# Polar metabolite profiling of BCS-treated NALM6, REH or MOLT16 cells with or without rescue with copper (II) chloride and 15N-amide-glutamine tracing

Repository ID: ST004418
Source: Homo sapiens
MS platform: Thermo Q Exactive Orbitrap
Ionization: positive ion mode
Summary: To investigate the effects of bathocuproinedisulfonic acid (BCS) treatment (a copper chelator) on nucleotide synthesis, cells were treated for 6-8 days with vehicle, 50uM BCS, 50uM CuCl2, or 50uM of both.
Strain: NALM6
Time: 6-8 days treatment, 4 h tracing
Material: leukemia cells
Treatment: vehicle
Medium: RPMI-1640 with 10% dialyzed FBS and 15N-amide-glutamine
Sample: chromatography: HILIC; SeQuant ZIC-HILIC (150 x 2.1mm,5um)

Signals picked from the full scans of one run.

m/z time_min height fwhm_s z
210.097 7.60 9.2e4 24 -
426.123 7.60 6.5e4 16 -
467.008 7.60 6.4e4 22 -
164.056 7.62 6.4e5 73 -
377.087 7.62 1.6e5 13 -
302.085 7.62 1.1e5 47 -
126.055 7.62 1.1e5 89 -
87.044 7.62 9.4e4 28 -
271.061 7.62 9.2e4 18 -
155.107 7.62 6.8e4 31 -
343.232 7.62 6.6e4 12 -
201.051 7.65 2.1e5 19 -
318.117 7.65 8.3e4 27 -
103.087 7.65 6.1e4 27 -
392.134 7.70 6.1e5 15 -
308.036 7.70 7.6e4 18 -
134.081 7.70 6.7e4 27 -
391.138 7.72 1.5e5 13 -
236.093 7.72 1.1e5 13 -
252.008 7.72 1.0e5 40 -
280.161 7.72 8.3e4 24 -
498.083 7.72 7.8e4 12 -
297.133 7.72 7.5e4 55 -
338.340 7.72 6.6e4 36 -
286.054 7.74 2.3e5 18 -
333.167 7.74 2.3e5 16 -
138.091 7.74 9.9e4 87 -
154.990 7.74 6.7e4 44 -
146.118 7.74 6.4e4 18 -
438.219 7.74 6.1e4 22 -
418.960 7.77 4.0e5 7 -
101.071 7.77 3.2e5 9 -
191.103 7.77 2.5e5 10 -
112.087 7.77 2.4e5 6 -
140.082 7.77 2.1e5 9 -
97.076 7.77 2.0e5 6 -
73.076 7.77 1.6e5 12 -
151.097 7.77 1.4e5 95 -
200.059 7.77 1.3e5 19 -
148.097 7.77 1.1e5 18 -
339.119 7.77 1.1e5 18 -
111.092 7.77 1.1e5 65 -
136.087 7.77 1.0e5 27 -
322.092 7.77 9.4e4 13 -
155.082 7.77 8.8e4 59 -
393.138 7.77 8.5e4 13 -
139.123 7.77 8.4e4 83 -
445.977 7.77 7.5e4 16 -
83.086 7.77 6.8e4 6 -
209.154 7.77 6.6e4 52 -
340.103 7.77 6.5e4 9 -
226.055 7.79 1.1e5 16 -
251.140 7.79 1.0e5 9 -
259.044 7.79 7.2e4 7 -
230.113 7.79 6.5e4 28 -
171.040 7.79 6.5e4 28 -
321.108 7.82 1.6e5 16 1
123.100 7.82 9.8e4 112 -
256.263 7.82 9.3e4 89 -
328.108 7.82 6.0e4 33 -
252.107 7.84 2.2e5 61 -
164.067 7.84 1.1e5 61 -
318.078 7.87 3.5e5 27 1
289.054 7.87 3.4e5 30 -
263.159 7.87 2.1e5 13 -
319.112 7.87 7.8e4 19 -
89.035 7.89 2.5e5 24 -
257.026 7.89 1.1e5 19 -
116.067 7.89 8.0e4 21 -
156.102 7.89 6.1e4 25 -
178.134 7.92 4.6e5 40 1
329.046 7.92 2.1e5 30 -
380.147 7.92 6.5e4 7 -
156.029 7.94 6.6e5 64 -
236.014 7.94 5.0e5 33 -
274.102 7.94 2.2e5 19 -
290.086 7.94 1.7e5 59 -
359.107 7.97 3.8e5 15 1
251.987 7.97 8.6e4 31 -
296.071 7.97 6.9e4 27 -
229.081 7.99 4.8e5 16 -
237.108 7.99 3.4e5 15 -
327.081 7.99 2.1e5 16 -
371.107 7.99 1.1e5 18 -
267.118 7.99 9.5e4 12 -
317.096 7.99 6.9e4 52 -
401.067 7.99 6.3e4 15 -
362.085 7.99 6.2e4 9 -
246.000 8.02 3.7e5 25 -
387.121 8.02 2.0e5 15 -
385.127 8.02 2.0e5 15 -
258.059 8.02 1.7e5 55 -
243.097 8.02 1.7e5 50 -
198.089 8.02 1.1e5 15 -
379.085 8.02 1.1e5 22 -
289.102 8.02 6.2e4 30 -
157.033 8.02 6.2e4 12 -
144.066 8.04 2.9e5 64 -
205.082 8.04 1.1e5 49 -
146.081 8.04 1.0e5 25 -
